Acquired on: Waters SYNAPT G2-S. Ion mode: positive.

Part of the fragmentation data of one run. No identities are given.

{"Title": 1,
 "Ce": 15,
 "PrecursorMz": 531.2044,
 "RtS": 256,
 "mz": [355.172, 531.202, 356.174, 111.048, 355.209, 312.011, 491.154, 496.269, 133.088, 140.069, 156.890, 525.120, 315.112, 248.065, 124.010, 139.990, 188.091, 263.084, 359.153, 392.442, 341.133, 356.082, 367.109, 491.128, 105.070, 172.979, 209.080, 276.014],
 "y": [100, 56, 34, 15, 8, 8, 8, 8, 7, 6, 6, 6, 6, 6, 5, 5, 4, 4, 4, 4, 4, 4, 4, 4, 4, 4, 4, 4]}

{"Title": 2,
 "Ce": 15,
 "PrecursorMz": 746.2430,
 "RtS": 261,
 "mz": [403.093, 284.070, 292.078, 147.998, 297.078, 243.066, 185.964, 326.080, 746.249, 401.084, 279.069, 383.079, 400.075, 227.062, 402.091, 310.087, 401.094, 293.148, 475.144, 206.034, 208.069, 285.080, 402.098, 190.044, 351.040, 296.071, 312.023, 364.164, 458.044, 246.114, 219.009, 249.023, 267.068, 285.112, 306.056, 400.100],
 "y": [100, 92, 64, 61, 56, 45, 44, 43, 40, 38, 37, 35, 34, 34, 34, 33, 29, 29, 29, 28, 28, 28, 28, 28, 28, 27, 27, 26, 24, 23, 22, 21, 21, 20, 20, 20]}

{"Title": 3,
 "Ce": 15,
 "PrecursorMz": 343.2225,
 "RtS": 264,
 "mz": [343.222, 230.138, 112.038, 165.025, 175.040, 230.764, 215.020, 194.072, 282.042, 156.001, 160.000, 139.979, 144.100, 112.149, 154.018, 197.113, 214.976, 259.100, 290.898, 166.933, 221.045, 103.040, 115.056, 129.079, 134.907, 140.107, 231.030, 107.050, 180.081, 184.947, 124.992, 192.905, 194.038, 208.075, 216.055, 315.045],
 "y": [100, 21, 15, 13, 12, 12, 11, 10, 10, 10, 10, 9, 9, 8, 8, 8, 8, 8, 8, 7, 7, 7, 7, 7, 7, 7, 7, 7, 7, 7, 7, 7, 7, 7, 7, 7]}

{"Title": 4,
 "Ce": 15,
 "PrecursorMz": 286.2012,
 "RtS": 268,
 "mz": [184.990, 144.104, 132.905, 229.871, 202.988, 264.801, 227.126, 160.052, 172.117, 131.085, 133.982, 174.977, 181.030, 203.036, 187.010, 183.105, 186.129, 188.981, 155.091, 171.860, 179.065, 209.088, 211.862, 213.127, 167.085, 105.073, 146.097, 145.034, 194.870, 183.896, 112.968, 207.073, 228.885, 215.090, 175.049, 204.009],
 "y": [100, 98, 88, 88, 86, 86, 84, 82, 80, 71, 69, 69, 63, 61, 57, 55, 55, 55, 53, 53, 53, 53, 53, 53, 51, 49, 49, 48, 47, 45, 45, 43, 43, 41, 40, 39]}

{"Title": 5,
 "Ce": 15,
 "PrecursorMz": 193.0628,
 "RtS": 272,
 "mz": [142.079, 155.919, 113.964, 103.056, 133.099, 154.966, 129.072, 186.821, 148.119, 152.063, 177.126, 178.078, 119.085, 134.069, 165.125, 175.110, 105.073, 107.087, 160.065, 113.945, 131.090, 165.075, 167.006, 160.865, 181.997],
 "y": [100, 94, 85, 75, 60, 58, 56, 56, 50, 50, 42, 42, 37, 37, 37, 37, 35, 35, 35, 33, 31, 31, 31, 27, 27]}

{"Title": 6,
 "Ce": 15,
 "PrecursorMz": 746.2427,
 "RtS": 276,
 "mz": [401.088, 310.088, 403.093, 293.086, 634.265, 147.997, 403.086, 169.966, 292.084, 266.060, 284.071, 285.084, 456.988, 382.073, 164.988, 402.092, 267.060, 343.079, 236.046, 266.103, 391.132, 520.131, 525.047, 392.138, 731.313, 491.163, 206.041, 214.948, 434.176, 279.063, 320.067, 632.617, 715.354, 322.062, 341.111, 473.115],
 "y": [100, 85, 72, 65, 57, 56, 54, 54, 52, 47, 45, 45, 44, 40, 39, 39, 39, 38, 37, 37, 37, 37, 36, 35, 33, 31, 30, 30, 30, 30, 29, 29, 29, 28, 28, 27]}

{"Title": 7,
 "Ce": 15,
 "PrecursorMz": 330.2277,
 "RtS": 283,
 "mz": [330.224, 141.128, 249.834, 166.932, 146.066, 289.851, 129.071, 250.834, 316.817, 131.076, 217.119, 199.834, 258.303, 273.094, 281.757, 153.060, 224.221, 114.064, 169.123, 215.778, 270.132, 277.120, 218.844, 267.848, 150.048, 112.956, 113.087, 152.858, 160.863, 184.118, 304.783, 169.103, 209.878, 233.107, 158.973, 227.053],
 "y": [100, 43, 39, 31, 29, 29, 28, 27, 27, 26, 25, 24, 23, 22, 22, 20, 19, 19, 19, 18, 18, 18, 17, 17, 17, 16, 16, 16, 16, 16, 16, 15, 15, 15, 14, 14]}

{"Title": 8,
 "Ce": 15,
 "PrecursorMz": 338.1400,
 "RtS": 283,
 "mz": [338.141, 273.866, 328.791, 165.000, 293.103, 322.263, 224.104, 182.881, 121.006, 245.015, 217.861, 233.861, 239.061, 210.122, 220.011, 175.118, 226.103, 279.955, 189.872, 230.087, 301.143, 204.102, 152.036, 188.024, 219.077, 277.040, 249.935, 294.281, 239.024, 304.998, 218.117, 216.832, 263.300, 123.996, 105.001, 261.859],
 "y": [100, 19, 15, 14, 10, 10, 9, 8, 8, 7, 7, 7, 7, 7, 7, 6, 6, 6, 6, 6, 6, 6, 6, 6, 6, 6, 5, 5, 5, 5, 5, 5, 5, 5, 4, 4]}

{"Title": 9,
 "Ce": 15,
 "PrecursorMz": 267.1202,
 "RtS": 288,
 "mz": [130.056, 226.840, 166.930, 214.106, 132.906, 156.895, 167.920, 186.912, 263.136, 148.922, 167.934, 166.874, 225.182, 188.087, 220.132, 191.822, 208.884, 211.808, 246.230, 167.086, 171.116, 190.028, 125.977, 149.907, 250.102, 164.063, 143.072, 237.791, 167.943, 105.071, 116.062, 130.979, 133.127, 143.934, 152.028, 159.814],
 "y": [100, 97, 85, 77, 75, 73, 69, 66, 62, 58, 53, 52, 50, 48, 47, 45, 45, 45, 45, 44, 44, 44, 42, 42, 41, 40, 38, 38, 36, 34, 34, 34, 34, 34, 34, 34]}

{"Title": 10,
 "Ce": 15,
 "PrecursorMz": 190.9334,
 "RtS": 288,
 "mz": [135.042, 119.087, 179.086, 178.078, 189.219, 110.034, 165.072, 120.929, 149.132, 117.069, 119.036, 107.052, 131.050, 134.894, 149.061, 150.913, 174.023, 161.062],
 "y": [100, 95, 56, 54, 53, 44, 41, 39, 39, 37, 37, 36, 36, 36, 36, 29, 29, 25]}

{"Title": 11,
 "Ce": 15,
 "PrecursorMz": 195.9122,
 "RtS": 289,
 "mz": [118.923, 119.020, 184.135, 149.027, 171.021, 138.948, 113.943, 130.148, 153.988, 128.062, 115.968, 117.960, 141.071, 135.896],
 "y": [100, 52, 41, 37, 32, 24, 23, 22, 22, 21, 19, 19, 19, 17]}

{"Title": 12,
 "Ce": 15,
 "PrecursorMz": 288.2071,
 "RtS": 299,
 "mz": [228.135, 288.209, 122.830, 144.103, 135.077, 229.081, 173.975, 211.873, 145.107, 162.042, 208.942, 175.074, 214.226, 167.063, 152.892, 191.039, 195.031, 144.996, 236.890, 282.262, 210.877, 245.110, 166.939, 159.117, 204.026, 209.873, 245.116, 258.002, 175.046, 260.783, 226.966, 144.135, 191.095, 227.083, 187.910, 203.070],
 "y": [100, 69, 65, 63, 61, 58, 50, 45, 45, 44, 42, 41, 40, 39, 38, 38, 38, 37, 37, 37, 37, 34, 34, 33, 33, 33, 32, 32, 31, 30, 29, 28, 28, 28, 27, 27]}

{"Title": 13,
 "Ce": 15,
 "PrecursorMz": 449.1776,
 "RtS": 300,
 "mz": [449.178, 287.120, 286.121, 189.057, 274.141, 409.114, 333.784, 289.075],
 "y": [100, 2, 1, 1, 1, 1, 1, 1]}

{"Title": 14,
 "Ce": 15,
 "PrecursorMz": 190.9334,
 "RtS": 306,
 "mz": [135.047, 165.070, 128.010, 121.066, 132.902, 149.906, 104.957, 147.117, 108.056, 105.002, 114.959, 161.100, 144.093, 116.050, 107.050, 150.012, 171.053, 119.085, 189.075, 129.055],
 "y": [100, 90, 88, 68, 60, 58, 48, 46, 44, 42, 42, 42, 38, 38, 34, 34, 32, 30, 30, 28]}

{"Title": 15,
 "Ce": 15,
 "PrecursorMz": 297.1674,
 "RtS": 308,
 "mz": [134.068, 188.993, 195.008, 163.009, 132.996, 221.051, 146.990, 118.079, 190.007, 117.937, 189.869, 285.270, 154.889, 115.052, 297.165, 268.903, 166.936, 165.966, 191.172, 239.058, 148.925, 181.034, 133.063, 204.070, 213.117, 153.020, 231.834, 147.048, 288.765, 131.989, 193.920, 196.013, 238.169, 144.955, 247.099, 127.920],
 "y": [100, 90, 79, 78, 67, 67, 64, 55, 54, 52, 52, 52, 50, 48, 47, 47, 47, 45, 45, 45, 43, 43, 41, 41, 41, 40, 40, 38, 38, 38, 36, 36, 36, 35, 35, 34]}

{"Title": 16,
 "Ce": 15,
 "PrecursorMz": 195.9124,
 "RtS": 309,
 "mz": [161.960, 122.944, 138.055, 160.917, 114.947, 115.966, 141.073, 142.079, 110.075, 173.926, 138.962, 142.903],
 "y": [100, 78, 75, 72, 69, 56, 56, 56, 53, 52, 47, 44]}

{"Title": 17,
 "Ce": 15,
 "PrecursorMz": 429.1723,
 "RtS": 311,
 "mz": [253.140, 181.937, 384.321, 306.096, 304.798, 307.098, 378.415, 173.205, 160.999, 117.073, 254.049, 141.973, 353.180, 122.979, 281.054, 234.040, 366.657, 330.691, 330.805, 410.228, 156.891, 113.966, 206.118, 216.071, 233.024, 242.017, 273.049, 369.104, 174.093, 187.058, 302.904, 326.864, 220.104, 284.292, 325.657, 422.780],
 "y": [100, 28, 25, 22, 22, 21, 18, 17, 16, 15, 15, 15, 14, 14, 14, 14, 14, 13, 13, 13, 12, 12, 12, 12, 12, 12, 12, 12, 11, 11, 11, 11, 11, 11, 11, 11]}

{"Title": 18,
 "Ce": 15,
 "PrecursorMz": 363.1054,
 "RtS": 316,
 "mz": [334.968, 254.322, 246.941, 341.833, 281.932, 323.703, 315.222, 105.962, 314.774, 209.810, 347.427, 135.972, 147.185, 309.147, 226.905, 137.148, 208.040, 111.999, 130.936, 288.302, 337.148, 283.782, 285.832, 332.692, 179.938, 245.022, 104.923, 347.153, 294.785, 326.104, 325.214, 353.074, 329.253, 107.982, 346.058, 190.979],
 "y": [100, 94, 87, 87, 70, 68, 60, 59, 57, 56, 56, 54, 54, 54, 52, 51, 51, 49, 49, 49, 49, 48, 48, 48, 46, 46, 44, 44, 43, 43, 41, 41, 40, 38, 38, 36]}

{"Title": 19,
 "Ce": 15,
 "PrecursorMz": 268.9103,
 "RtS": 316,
 "mz": [167.916, 130.052, 132.906, 148.921, 192.912, 178.029, 149.904, 120.996, 148.996, 166.933, 210.906, 232.853, 128.064, 149.909, 143.090, 185.903, 151.007, 170.881, 123.078, 134.907, 185.946, 121.066, 145.913, 159.883, 163.081, 178.073, 178.078, 212.044, 149.924, 253.113, 144.910, 137.873, 120.044, 144.091, 185.131, 213.000],
 "y": [100, 96, 77, 62, 56, 41, 40, 36, 35, 35, 33, 31, 29, 28, 26, 25, 23, 23, 22, 21, 21, 20, 20, 20, 20, 20, 19, 19, 18, 18, 18, 17, 17, 17, 17, 17]}

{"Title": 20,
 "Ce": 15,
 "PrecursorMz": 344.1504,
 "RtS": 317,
 "mz": [209.875, 291.032, 209.870, 213.073, 225.903, 323.964, 149.907, 178.085, 178.990, 229.073, 147.083, 140.016, 239.159, 268.908, 217.054, 182.003, 209.134, 226.946, 249.834, 292.821, 111.961, 149.134, 184.050, 235.934, 273.129, 139.010, 207.930, 209.094, 261.120, 162.013, 342.229, 202.775, 169.060, 234.062, 239.816, 239.112],
 "y": [100, 77, 46, 44, 44, 44, 37, 36, 36, 33, 32, 30, 30, 30, 28, 27, 27, 27, 27, 27, 26, 26, 26, 26, 26, 26, 25, 25, 25, 24, 23, 23, 22, 22, 22, 20]}

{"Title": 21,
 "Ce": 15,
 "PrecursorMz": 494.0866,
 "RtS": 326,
 "mz": [321.112, 206.007, 318.053, 275.058, 140.071, 247.034, 320.070, 364.106, 178.005, 170.061, 265.013, 274.068, 276.066, 246.036, 318.063, 172.089, 157.122, 248.827, 317.132, 319.051, 375.996, 299.154, 254.018, 301.049, 304.079, 151.078, 248.014, 174.085, 109.984, 281.041, 319.993, 167.084, 305.081, 437.077, 232.071, 218.001],
 "y": [100, 82, 62, 53, 45, 44, 38, 37, 36, 35, 33, 33, 32, 30, 29, 29, 28, 28, 28, 28, 27, 26, 26, 25, 24, 23, 23, 22, 21, 21, 21, 21, 21, 21, 20, 20]}

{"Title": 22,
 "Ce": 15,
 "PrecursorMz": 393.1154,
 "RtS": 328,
 "mz": [357.973, 294.935, 184.867, 271.770, 343.878, 199.023, 265.091, 338.026, 189.058, 290.101, 284.349, 196.994, 219.125, 161.129, 132.082, 166.934, 187.991, 208.904, 217.082, 224.817, 224.984, 122.990, 183.787, 269.285, 198.081, 365.356, 393.112, 211.010, 222.127, 252.137, 133.982, 197.012, 213.899, 216.095, 339.943, 142.150],
 "y": [100, 87, 73, 72, 70, 68, 67, 67, 63, 63, 60, 58, 57, 53, 52, 50, 50, 50, 48, 48, 48, 47, 47, 47, 45, 45, 45, 43, 43, 43, 40, 40, 40, 38, 38, 38]}

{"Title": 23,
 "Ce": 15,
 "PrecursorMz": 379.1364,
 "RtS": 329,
 "mz": [379.140, 216.078, 181.908, 227.817, 159.076, 212.939, 237.100, 305.200, 319.231, 318.168, 224.984, 337.065, 345.842, 194.084, 216.857, 217.081, 169.031, 216.009, 117.072, 205.986, 298.801, 269.119, 282.812, 319.874, 360.077, 234.916, 255.102, 304.943, 329.828, 166.006, 225.876, 278.982, 129.940, 149.971, 110.976, 155.004],
 "y": [100, 25, 18, 16, 15, 14, 14, 12, 12, 12, 11, 11, 11, 11, 10, 10, 9, 9, 9, 9, 9, 8, 8, 8, 8, 8, 8, 8, 8, 7, 7, 7, 7, 7, 6, 6]}

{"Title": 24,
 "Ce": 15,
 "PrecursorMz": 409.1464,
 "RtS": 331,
 "mz": [233.115, 239.120, 235.129, 195.093, 253.115, 231.102, 173.066, 224.094, 217.085, 397.355, 369.427, 231.143, 340.348, 308.109, 202.081, 192.794, 133.101, 181.180, 243.020, 260.122, 234.116, 312.225, 320.750, 172.075, 361.096, 164.032, 396.716, 143.940, 195.075, 199.058, 217.103, 394.258, 406.440, 290.890, 332.799, 351.405],
 "y": [100, 77, 76, 36, 32, 31, 31, 27, 25, 25, 24, 23, 23, 22, 21, 20, 20, 19, 19, 19, 19, 19, 19, 18, 18, 17, 17, 17, 17, 17, 17, 17, 16, 16, 16, 16]}

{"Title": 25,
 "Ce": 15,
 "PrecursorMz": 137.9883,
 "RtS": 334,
 "mz": [122.768],
 "y": [100]}

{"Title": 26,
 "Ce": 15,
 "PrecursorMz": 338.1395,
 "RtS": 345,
 "mz": [338.140, 194.085, 250.124, 186.019, 188.071, 181.021, 251.131, 169.066, 267.747, 213.026, 237.117, 142.943, 147.104, 277.706, 221.135, 238.074, 205.074, 320.120, 334.064, 149.007, 185.076, 280.107, 165.059, 172.858, 204.016, 143.996, 214.048, 170.016, 298.104, 147.001, 152.030, 241.088, 189.866, 189.132, 122.975, 125.982],
 "y": [100, 18, 15, 11, 8, 7, 6, 6, 6, 5, 5, 5, 5, 5, 5, 5, 5, 5, 5, 4, 4, 4, 4, 4, 4, 4, 4, 4, 4, 4, 4, 4, 4, 3, 3, 3]}

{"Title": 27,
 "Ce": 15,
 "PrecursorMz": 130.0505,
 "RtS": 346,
 "mz": [116.968],
 "y": [100]}

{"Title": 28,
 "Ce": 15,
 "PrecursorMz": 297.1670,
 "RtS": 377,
 "mz": [129.071, 241.142, 119.085, 131.083, 117.071, 227.120, 297.170, 144.102, 233.110, 169.101, 213.162, 279.079, 197.137, 147.080, 297.163, 159.115, 141.072, 201.128, 134.097, 225.166, 283.208, 145.102, 225.130, 281.186, 141.066, 237.166, 151.110, 175.144, 181.100, 145.068, 156.081, 105.073, 171.079, 211.147, 126.970, 191.069],
 "y": [100, 97, 90, 82, 52, 50, 49, 48, 47, 46, 46, 46, 44, 43, 42, 41, 39, 39, 37, 37, 37, 36, 36, 35, 34, 34, 32, 32, 31, 30, 30, 29, 29, 29, 28, 28]}

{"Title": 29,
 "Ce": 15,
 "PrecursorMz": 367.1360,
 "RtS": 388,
 "mz": [199.019, 217.130, 199.026, 272.830, 367.131, 194.861, 204.167, 181.009, 157.102, 201.894, 137.060, 203.069, 332.332, 200.022, 211.068, 347.730, 359.826, 144.001, 112.077, 130.846, 273.790, 288.163, 154.899, 163.147, 333.187, 280.270, 207.071, 316.028, 357.159, 104.063, 204.068, 161.059, 223.223, 135.163, 205.817, 219.034],
 "y": [100, 73, 53, 44, 39, 31, 31, 25, 24, 21, 20, 20, 19, 19, 18, 18, 18, 17, 15, 15, 15, 15, 14, 14, 14, 14, 14, 14, 14, 13, 13, 13, 13, 13, 13, 13]}

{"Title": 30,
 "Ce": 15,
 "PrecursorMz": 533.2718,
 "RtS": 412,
 "mz": [359.182, 359.218, 359.190, 360.187, 359.174, 341.172, 360.227, 361.235, 357.201, 342.213, 314.989, 357.241, 516.331, 105.072, 361.204, 341.215, 359.242, 361.191, 425.193, 161.134, 491.266, 361.242, 238.151],
 "y": [100, 80, 34, 29, 21, 17, 17, 10, 10, 8, 8, 8, 6, 6, 6, 6, 6, 5, 5, 5, 4, 4, 4]}

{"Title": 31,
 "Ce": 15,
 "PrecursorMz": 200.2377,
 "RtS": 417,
 "mz": [200.238, 165.827, 129.073, 103.055, 100.119, 157.101, 105.069, 134.094, 120.887, 125.082, 133.103, 124.835, 113.053, 197.896, 102.116, 185.132, 196.977, 130.036, 127.052, 125.933, 147.854, 195.144, 121.942, 138.005, 150.987, 186.034, 128.026, 144.831, 154.142, 164.116, 166.829, 171.030, 175.141, 185.123, 162.162, 187.046],
 "y": [100, 5, 5, 4, 4, 4, 3, 3, 3, 3, 3, 3, 3, 3, 3, 3, 3, 2, 2, 2, 2, 2, 2, 2, 2, 2, 2, 2, 2, 2, 2, 2, 2, 2, 2, 2]}

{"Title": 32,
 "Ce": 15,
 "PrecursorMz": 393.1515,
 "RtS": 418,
 "mz": [375.212, 148.120, 191.076, 209.118, 177.164, 166.993, 379.165, 226.929, 162.092, 331.222, 377.236, 354.154, 140.069, 148.989, 217.818, 108.083, 131.050, 157.097, 338.256, 217.195, 161.099, 189.130, 211.169, 105.002, 125.098, 189.063, 196.115, 220.041, 245.042, 258.089, 181.012, 254.147, 183.078, 221.123, 354.133, 202.047],
 "y": [100, 83, 75, 65, 63, 51, 45, 44, 39, 35, 35, 34, 33, 32, 32, 28, 28, 27, 27, 27, 26, 26, 26, 24, 24, 24, 24, 24, 24, 24, 23, 23, 22, 22, 22, 21]}

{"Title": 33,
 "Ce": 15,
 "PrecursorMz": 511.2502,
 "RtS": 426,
 "mz": [335.219, 337.235, 336.225, 511.249, 335.260, 317.203, 341.100, 337.201, 337.179, 465.021, 147.116, 499.277, 111.082, 106.075],
 "y": [100, 25, 20, 11, 7, 6, 6, 5, 5, 5, 4, 4, 4, 4]}

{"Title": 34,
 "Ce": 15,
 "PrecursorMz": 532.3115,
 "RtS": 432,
 "mz": [409.135, 359.219, 136.921, 410.140, 329.180, 177.949, 360.220, 329.188, 373.166, 311.163, 255.213, 223.171, 427.146, 359.257, 356.179, 275.289, 379.249, 436.280, 215.924, 215.074, 149.131, 436.294, 532.311, 180.973, 330.187, 480.330, 396.023, 503.106, 140.914, 375.158, 494.773, 290.013, 359.242, 427.133, 494.141, 161.131],
 "y": [100, 69, 43, 41, 37, 31, 25, 19, 18, 14, 13, 12, 11, 10, 9, 9, 9, 9, 9, 8, 8, 8, 8, 8, 8, 8, 7, 7, 7, 7, 7, 7, 7, 7, 7, 6]}

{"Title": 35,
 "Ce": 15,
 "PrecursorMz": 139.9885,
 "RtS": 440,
 "mz": [127.056, 128.059, 124.688],
 "y": [100, 38, 29]}

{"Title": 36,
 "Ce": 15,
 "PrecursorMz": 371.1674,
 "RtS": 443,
 "mz": [355.264, 199.150, 239.178, 145.103, 227.183, 159.118, 171.116, 121.097, 128.064, 213.160, 213.169, 143.085, 275.177, 119.088, 235.165, 183.112, 129.067, 133.103, 209.135, 107.088, 241.192, 371.167, 156.139, 259.171, 131.084, 186.141, 131.093, 345.149, 115.054, 169.099, 201.128, 225.162, 141.095, 185.131, 353.242, 142.069],
 "y": [100, 65, 52, 46, 45, 42, 37, 36, 31, 30, 28, 26, 25, 24, 22, 22, 21, 21, 21, 20, 20, 20, 19, 19, 18, 18, 18, 18, 17, 17, 16, 16, 16, 16, 15, 15]}

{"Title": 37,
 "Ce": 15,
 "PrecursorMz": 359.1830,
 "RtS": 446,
 "mz": [359.185, 359.179, 254.312, 269.098, 156.087, 163.936, 307.933, 132.132, 318.214, 226.861, 276.969, 194.988, 344.903, 261.710, 172.075, 226.095, 215.831, 201.006, 167.046, 218.097, 235.037, 113.950, 200.094, 151.076, 107.079, 249.799, 259.101, 276.223, 212.153, 341.172, 343.186, 261.071, 267.178, 332.074, 199.154, 320.797],
 "y": [100, 85, 59, 50, 48, 48, 47, 45, 44, 42, 41, 39, 38, 36, 34, 34, 33, 30, 29, 29, 29, 29, 28, 27, 25, 25, 25, 25, 24, 24, 23, 22, 22, 22, 21, 21]}

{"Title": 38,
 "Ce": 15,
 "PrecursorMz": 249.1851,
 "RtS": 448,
 "mz": [149.907, 235.084, 153.879, 234.101, 133.908, 209.113, 121.066, 150.909, 207.054, 176.146, 123.964, 158.922, 241.056, 150.914, 105.071, 132.903, 150.096, 166.935],
 "y": [100, 100, 96, 74, 72, 72, 66, 66, 64, 62, 49, 47, 47, 44, 42, 38, 38, 30]}

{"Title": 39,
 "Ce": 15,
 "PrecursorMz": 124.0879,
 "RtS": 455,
 "mz": [124.075],
 "y": [100]}

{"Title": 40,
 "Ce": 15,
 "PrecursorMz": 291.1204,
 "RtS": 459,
 "mz": [222.258, 209.087, 265.055, 145.065, 153.137, 211.060, 192.094, 211.100, 124.992, 139.108, 283.294, 178.165, 127.054, 125.106, 165.076, 192.143, 265.818, 236.094, 248.038, 251.145, 246.224, 106.064, 247.102, 147.085, 210.143, 132.083, 184.126, 227.177, 268.758, 110.103, 133.981, 164.922, 201.081, 202.123, 107.051],
 "y": [100, 86, 72, 70, 56, 56, 54, 54, 53, 47, 44, 42, 40, 39, 39, 39, 39, 37, 37, 37, 35, 35, 33, 30, 30, 28, 28, 28, 28, 26, 26, 26, 26, 26, 25]}
